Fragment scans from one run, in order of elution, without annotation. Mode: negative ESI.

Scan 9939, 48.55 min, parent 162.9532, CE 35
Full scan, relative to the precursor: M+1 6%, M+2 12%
strong (>30%): 125.1120 127.0813
medium (5-30%): 119.1594
weak (<5%): 144.8729 131.1098

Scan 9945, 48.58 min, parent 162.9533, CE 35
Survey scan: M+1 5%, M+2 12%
strong (>30%): 125.0378 126.9870
weak (<5%): 99.0621 134.0431 97.0811

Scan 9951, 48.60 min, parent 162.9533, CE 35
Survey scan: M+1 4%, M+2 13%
strong (>30%): 127.0458 125.0060
medium (5-30%): 119.1184
weak (<5%): 136.1264 143.0719

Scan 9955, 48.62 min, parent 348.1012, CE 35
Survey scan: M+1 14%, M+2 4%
strong (>30%): 207.0202 304.0803

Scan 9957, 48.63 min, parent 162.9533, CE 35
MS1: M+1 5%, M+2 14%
strong (>30%): 127.0393 125.0350
weak (<5%): 118.8055 90.6787

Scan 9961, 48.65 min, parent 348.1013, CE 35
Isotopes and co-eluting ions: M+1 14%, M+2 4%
strong (>30%): 207.0508 304.1525

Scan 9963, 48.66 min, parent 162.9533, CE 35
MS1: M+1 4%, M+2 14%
strong (>30%): 127.0210 125.0627
weak (<5%): 113.1282 148.0062

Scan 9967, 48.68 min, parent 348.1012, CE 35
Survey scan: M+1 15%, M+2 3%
strong (>30%): 207.1086 304.0283

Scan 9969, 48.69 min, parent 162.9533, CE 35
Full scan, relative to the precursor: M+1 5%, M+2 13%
strong (>30%): 125.1125 126.9630
weak (<5%): 136.1807

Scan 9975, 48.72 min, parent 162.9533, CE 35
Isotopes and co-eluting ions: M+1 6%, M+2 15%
strong (>30%): 127.0685 125.0500
weak (<5%): 142.9170

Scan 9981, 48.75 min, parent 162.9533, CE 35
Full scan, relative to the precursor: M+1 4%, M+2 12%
strong (>30%): 127.0614 125.0763 162.9565
medium (5-30%): 119.0198

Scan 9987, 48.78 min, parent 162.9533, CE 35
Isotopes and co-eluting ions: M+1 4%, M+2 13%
strong (>30%): 125.0449 126.9650
medium (5-30%): 119.0807
weak (<5%): 134.9204

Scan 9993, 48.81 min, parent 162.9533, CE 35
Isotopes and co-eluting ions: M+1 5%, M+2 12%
strong (>30%): 126.9463 125.0335
weak (<5%): 134.9325 88.9467 59.0583 119.0222 144.9211

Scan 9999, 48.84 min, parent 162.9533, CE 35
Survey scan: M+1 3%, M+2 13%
strong (>30%): 125.0429 127.0366
weak (<5%): 131.1430 119.1352 143.0580

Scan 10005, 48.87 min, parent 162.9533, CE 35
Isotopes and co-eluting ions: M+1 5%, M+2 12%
strong (>30%): 124.9783 126.9754
weak (<5%): 145.0285

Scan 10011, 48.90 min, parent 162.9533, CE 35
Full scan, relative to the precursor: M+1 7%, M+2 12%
strong (>30%): 127.0046 124.9665
weak (<5%): 136.2752 85.1705

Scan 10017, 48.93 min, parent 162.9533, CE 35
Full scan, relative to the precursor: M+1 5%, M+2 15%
strong (>30%): 127.0425 124.9434
weak (<5%): 143.0876

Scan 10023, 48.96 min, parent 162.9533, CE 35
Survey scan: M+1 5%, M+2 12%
strong (>30%): 127.0439 125.0663
weak (<5%): 119.0989

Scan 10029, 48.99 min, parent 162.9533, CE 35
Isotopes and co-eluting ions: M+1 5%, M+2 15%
strong (>30%): 127.0131 125.0319
medium (5-30%): 118.9927

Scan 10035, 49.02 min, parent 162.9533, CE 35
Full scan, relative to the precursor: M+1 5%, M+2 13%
strong (>30%): 127.0535 124.9838
weak (<5%): 89.2772 120.2786

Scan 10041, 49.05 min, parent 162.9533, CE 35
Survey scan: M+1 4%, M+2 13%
strong (>30%): 125.0199 127.0367
weak (<5%): 103.0417 118.9217

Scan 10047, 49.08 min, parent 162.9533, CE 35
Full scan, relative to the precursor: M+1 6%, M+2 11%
strong (>30%): 127.0472 125.0180
medium (5-30%): 109.0399
weak (<5%): 135.1790 103.1057

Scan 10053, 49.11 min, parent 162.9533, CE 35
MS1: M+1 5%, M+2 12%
strong (>30%): 124.9650 127.0624
weak (<5%): 116.9201 120.1161 142.8931

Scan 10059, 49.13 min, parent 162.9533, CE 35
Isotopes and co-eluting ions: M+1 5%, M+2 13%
strong (>30%): 127.0560 125.0396
weak (<5%): 133.9508 118.9676

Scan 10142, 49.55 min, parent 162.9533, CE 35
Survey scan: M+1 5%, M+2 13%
strong (>30%): 125.0029 126.9511
medium (5-30%): 125.8400
weak (<5%): 119.9699 109.1013

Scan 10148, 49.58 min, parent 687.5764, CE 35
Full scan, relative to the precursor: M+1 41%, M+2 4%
strong (>30%): 641.4967
weak (<5%): 671.4870

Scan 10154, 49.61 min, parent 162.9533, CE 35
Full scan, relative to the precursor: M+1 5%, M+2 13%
strong (>30%): 125.0649 127.0869
weak (<5%): 102.8935 133.9408

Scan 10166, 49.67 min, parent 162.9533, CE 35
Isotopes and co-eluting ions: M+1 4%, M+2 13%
strong (>30%): 126.9469 125.0374
weak (<5%): 145.1342 118.9909 97.1203

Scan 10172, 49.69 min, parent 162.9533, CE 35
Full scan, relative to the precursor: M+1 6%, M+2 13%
strong (>30%): 127.0209 125.0267
weak (<5%): 119.2233 59.0975

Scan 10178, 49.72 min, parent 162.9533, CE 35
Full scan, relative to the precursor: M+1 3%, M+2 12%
strong (>30%): 126.9493 124.9897
weak (<5%): 89.0771

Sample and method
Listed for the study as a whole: Jatropha curcas, blank sample
Acquired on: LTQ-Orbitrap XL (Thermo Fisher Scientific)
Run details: isolate: KDRI2022_SE15_JC0004; organism: Jatropha curcas; dev stage: stage 4; tissue: fruit
Study: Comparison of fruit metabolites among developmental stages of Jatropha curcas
